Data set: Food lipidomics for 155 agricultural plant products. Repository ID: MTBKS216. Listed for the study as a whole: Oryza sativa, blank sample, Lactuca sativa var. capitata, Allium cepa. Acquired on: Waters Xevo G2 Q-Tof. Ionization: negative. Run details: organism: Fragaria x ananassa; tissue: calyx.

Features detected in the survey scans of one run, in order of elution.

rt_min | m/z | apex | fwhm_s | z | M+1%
4.30 | 964.632 | 5.4e2 | 5 | - | -
4.30 | 692.442 | 4.8e2 | 10 | - | -
4.30 | 299.196 | 3.0e2 | 7 | - | -
4.30 | 322.718 | 2.3e2 | 6 | - | -
4.31 | 794.517 | 6.3e2 | 6 | - | -
4.31 | 759.567 | 3.6e2 | 4 | - | -
4.31 | 981.618 | 2.9e2 | 3 | - | -
4.31 | 697.479 | 2.3e2 | 4 | - | -
4.31 | 1246.723 | 1.5e2 | 9 | - | -
4.31 | 754.437 | 1.2e2 | 5 | - | -
4.32 | 100.934 | 6.8e2 | 12 | - | -
4.32 | 629.856 | 5.5e2 | 4 | - | -
4.32 | 647.443 | 4.7e2 | 3 | - | -
4.32 | 144.879 | 3.0e2 | 16 | - | -
4.32 | 743.472 | 2.5e2 | 4 | - | -
4.32 | 452.420 | 2.0e2 | 4 | - | -
4.33 | 769.554 | 6.2e2 | 6 | - | -
4.33 | 801.544 | 5.0e2 | 8 | - | -
4.33 | 383.350 | 4.6e2 | 4 | - | -
4.33 | 866.572 | 4.6e2 | 4 | - | -
4.33 | 843.590 | 3.4e2 | 4 | - | -
4.33 | 786.524 | 3.1e2 | 9 | - | -
4.34 | 412.385 | 3.7e2 | 10 | - | -
4.34 | 111.006 | 2.8e2 | 8 | - | -
4.34 | 745.505 | 2.0e2 | 5 | - | -
4.36 | 775.552 | 5.1e2 | 5 | - | -
4.36 | 671.458 | 4.9e2 | 8 | - | -
4.36 | 811.567 | 4.4e2 | 6 | - | -
4.36 | 320.713 | 3.1e2 | 9 | - | -
4.36 | 933.658 | 1.8e2 | 6 | - | -
4.38 | 867.599 | 2.7e2 | 6 | - | -
4.38 | 115.002 | 1.8e2 | 12 | - | -
4.40 | 822.543 | 4.0e2 | 6 | - | -
4.40 | 896.561 | 3.2e2 | 7 | - | -
4.40 | 766.533 | 2.3e2 | 6 | - | -
4.44 | 469.370 | 3.5e2 | 8 | - | -
4.45 | 1351.884 | 6.8e2 | 3 | - | -
4.45 | 1010.511 | 2.4e2 | 8 | 1 | 90
4.45 | 963.549 | 2.3e2 | 5 | - | -
4.47 | 1004.538 | 5.8e2 | 7 | 1 | 77
4.47 | 1004.469 | 4.8e2 | 6 | - | -
4.47 | 999.517 | 4.1e2 | 7 | - | -
4.47 | 1046.534 | 3.4e2 | 6 | - | -
4.47 | 1033.556 | 2.2e2 | 6 | - | -
4.47 | 1024.524 | 1.9e2 | 8 | - | -
4.49 | 1087.340 | 4.7e2 | 6 | - | -
4.49 | 197.806 | 3.9e2 | 8 | - | -
4.49 | 322.717 | 2.8e2 | 8 | - | -
4.49 | 1070.535 | 1.9e2 | 6 | - | -
4.50 | 1016.522 | 5.7e2 | 3 | - | -
4.50 | 995.517 | 5.2e2 | 8 | - | -
4.50 | 975.527 | 5.1e2 | 6 | 1 | 62
4.50 | 1027.531 | 5.0e2 | 8 | - | -
4.50 | 1096.372 | 3.5e2 | 6 | - | -
4.50 | 107.024 | 1.8e2 | 11 | - | -
4.52 | 1003.477 | 6.3e2 | 5 | - | -
4.52 | 1007.537 | 4.2e2 | 3 | - | -
4.52 | 981.520 | 3.9e2 | 3 | - | -
4.52 | 1000.524 | 3.4e2 | 6 | - | -
4.52 | 1038.522 | 2.2e2 | 6 | - | -
4.53 | 195.811 | 2.8e2 | 8 | - | -
4.54 | 489.387 | 3.6e2 | 5 | - | -
4.54 | 797.597 | 2.8e2 | 4 | - | -
4.54 | 674.485 | 2.4e2 | 7 | - | -
4.54 | 772.589 | 1.7e2 | 7 | - | -
4.56 | 779.572 | 5.2e2 | 3 | - | -
4.56 | 142.881 | 2.2e2 | 6 | - | -
4.56 | 1015.556 | 1.2e2 | 5 | - | -
4.57 | 803.559 | 4.2e2 | 3 | - | -
4.57 | 781.606 | 3.4e2 | 6 | - | -
4.57 | 647.469 | 2.7e2 | 3 | - | -
4.57 | 697.485 | 2.6e2 | 5 | - | -
4.57 | 824.534 | 3.6e2 | 3 | - | -
4.57 | 858.625 | 1.7e2 | 4 | - | -
4.58 | 1011.521 | 6.3e2 | 3 | - | -
4.58 | 670.446 | 3.8e2 | 9 | - | -
4.58 | 299.200 | 3.7e2 | 5 | - | -
4.58 | 672.465 | 3.1e2 | 10 | 1 | 45
4.58 | 453.398 | 3.0e2 | 4 | - | -
4.58 | 844.588 | 3.0e2 | 6 | - | -
4.58 | 191.018 | 2.5e2 | 4 | - | -
4.58 | 845.562 | 2.3e2 | 5 | - | -
4.58 | 320.713 | 2.3e2 | 2 | - | -
4.58 | 836.604 | 1.7e2 | 2 | - | -
4.58 | 940.544 | 1.3e2 | 6 | - | -
4.59 | 805.571 | 5.8e2 | 14 | - | -
4.59 | 755.533 | 3.8e2 | 5 | - | -
4.59 | 142.886 | 2.7e2 | 6 | - | -
4.59 | 1527.088 | 2.0e2 | 4 | - | -
4.59 | 1523.098 | 1.4e2 | 4 | - | -
4.59 | 795.584 | 1.0e2 | 4 | - | -
4.60 | 1260.726 | 3.8e2 | 10 | 1 | 47
4.61 | 109.039 | 6.9e2 | 5 | - | -
4.61 | 467.412 | 3.2e2 | 6 | - | -
4.63 | 1015.656 | 6.6e2 | 5 | 1 | 70
4.63 | 670.461 | 5.3e2 | 6 | - | -
4.63 | 1528.136 | 4.6e2 | 6 | - | -
4.63 | 133.014 | 4.3e2 | 5 | - | -
4.63 | 882.560 | 4.1e2 | 7 | - | -
4.63 | 848.576 | 4.0e2 | 6 | - | -
4.63 | 780.590 | 3.5e2 | 10 | - | -
4.63 | 745.546 | 2.0e2 | 6 | - | -
4.65 | 898.569 | 5.1e2 | 5 | - | -
4.65 | 944.573 | 1.8e2 | 9 | - | -
4.65 | 197.808 | 1.7e2 | 12 | - | -
4.65 | 127.051 | 1.0e2 | 6 | - | -
4.65 | 121.042 | 1.0e2 | 7 | - | -
4.67 | 144.880 | 3.2e2 | 11 | - | -
4.67 | 782.616 | 1.5e2 | 6 | - | -
4.68 | 694.451 | 5.3e2 | 13 | - | -
4.68 | 771.576 | 3.4e2 | 7 | - | -
4.68 | 599.524 | 2.4e2 | 3 | - | -
4.68 | 182.839 | 1.2e2 | 4 | - | -
4.69 | 571.496 | 2.0e2 | 4 | - | -
4.69 | 777.578 | 1.3e2 | 3 | - | -
4.69 | 134.897 | 1.2e2 | 4 | - | -
4.69 | 770.582 | 3.8e2 | 5 | - | -
4.69 | 946.664 | 2.1e2 | 5 | - | -
4.69 | 769.549 | 1.4e2 | 7 | - | -
4.70 | 575.434 | 5.5e2 | 5 | - | -
4.70 | 697.475 | 5.2e2 | 11 | - | -
4.70 | 765.625 | 4.8e2 | 3 | - | -
4.70 | 822.565 | 4.3e2 | 5 | - | -
4.70 | 426.398 | 3.2e2 | 4 | - | -
4.70 | 191.024 | 2.1e2 | 5 | - | -
4.70 | 845.565 | 1.6e2 | 3 | - | -
4.71 | 869.590 | 2.6e2 | 4 | - | -
4.71 | 868.596 | 1.4e2 | 3 | - | -
4.72 | 515.408 | 5.3e2 | 2 | - | -
4.72 | 516.408 | 3.2e2 | 4 | - | -
4.72 | 320.717 | 2.9e2 | 2 | - | -
4.72 | 1273.877 | 2.7e2 | 5 | - | -
4.72 | 824.549 | 2.3e2 | 12 | - | -
4.72 | 844.576 | 2.0e2 | 4 | - | -
4.73 | 670.451 | 4.9e2 | 10 | - | -
4.73 | 1274.867 | 4.1e2 | 2 | - | -
4.74 | 991.515 | 6.3e2 | 5 | - | -
4.74 | 966.544 | 5.2e2 | 3 | - | -
4.74 | 1003.501 | 4.3e2 | 5 | - | -
4.75 | 989.538 | 5.5e2 | 2 | - | -
4.75 | 944.475 | 4.0e2 | 4 | - | -
4.75 | 142.879 | 3.0e2 | 6 | - | -
4.75 | 1013.546 | 2.4e2 | 4 | - | -
4.76 | 517.429 | 6.7e2 | 4 | - | -
4.76 | 1410.928 | 5.8e2 | 4 | 1 | 71
4.76 | 822.545 | 4.1e2 | 5 | - | -
4.76 | 1067.484 | 3.1e2 | 3 | - | -
4.76 | 872.640 | 2.7e2 | 5 | - | -
4.76 | 491.412 | 2.6e2 | 3 | - | -
4.76 | 993.536 | 1.7e2 | 5 | - | -
4.78 | 692.440 | 4.9e2 | 3 | - | -
4.78 | 770.569 | 3.7e2 | 4 | - | -
4.78 | 995.700 | 2.3e2 | 5 | - | -
4.78 | 495.473 | 6.2e2 | 5 | - | -
4.78 | 692.425 | 3.5e2 | 4 | - | -
4.78 | 603.345 | 1.7e2 | 6 | - | -
4.79 | 818.585 | 2.4e2 | 5 | - | -
4.80 | 109.041 | 6.6e2 | 11 | - | -
4.80 | 853.617 | 5.2e2 | 8 | - | -
4.80 | 821.594 | 3.9e2 | 5 | - | -
4.80 | 914.625 | 1.6e2 | 5 | - | -
4.80 | 912.602 | 6.2e2 | 4 | - | -
4.80 | 697.488 | 5.6e2 | 3 | - | -
4.80 | 800.547 | 5.2e2 | 8 | - | -
4.80 | 996.704 | 2.0e2 | 3 | - | -
4.81 | 829.587 | 6.0e2 | 2 | - | -
4.81 | 899.665 | 5.6e2 | 5 | - | -
4.81 | 856.604 | 5.3e2 | 3 | - | -
4.81 | 994.684 | 4.0e2 | 6 | - | -
4.81 | 299.200 | 3.4e2 | 13 | - | -
4.81 | 649.385 | 3.3e2 | 3 | - | -
4.81 | 191.016 | 2.8e2 | 4 | - | -
4.81 | 825.566 | 1.3e2 | 3 | - | -
4.81 | 130.044 | 1.1e2 | 4 | - | -
4.81 | 854.619 | 3.1e2 | 3 | - | -
4.82 | 139.007 | 1.4e2 | 6 | - | -
4.82 | 824.533 | 1.3e2 | 6 | - | -
4.83 | 191.022 | 2.7e2 | 11 | - | -
4.84 | 599.502 | 3.8e2 | 5 | - | -
4.84 | 756.560 | 3.6e2 | 4 | - | -
4.86 | 134.896 | 5.5e2 | 6 | - | -
4.86 | 144.880 | 4.6e2 | 7 | - | -
4.86 | 458.431 | 2.8e2 | 5 | - | -
4.86 | 913.666 | 1.2e2 | 7 | - | -
4.87 | 449.404 | 6.5e2 | 6 | - | -
4.87 | 111.010 | 2.7e2 | 5 | - | -
4.87 | 817.549 | 1.8e2 | 5 | - | -
4.89 | 636.223 | 3.5e2 | 6 | - | -
4.89 | 472.646 | 3.2e2 | 3 | - | -
4.89 | 133.043 | 1.4e2 | 6 | - | -
4.90 | 221.836 | 5.2e2 | 2 | - | -
4.91 | 765.615 | 3.5e2 | 3 | - | -
4.91 | 767.420 | 2.6e2 | 2 | - | -
4.92 | 744.551 | 4.0e2 | 2 | - | -
4.92 | 142.885 | 2.4e2 | 12 | - | -
4.92 | 507.439 | 1.7e2 | 4 | - | -
4.93 | 450.349 | 6.8e2 | 5 | - | -
4.93 | 146.881 | 1.4e2 | 7 | - | -
4.94 | 492.412 | 3.2e2 | 3 | - | -
4.94 | 873.597 | 1.5e2 | 6 | - | -
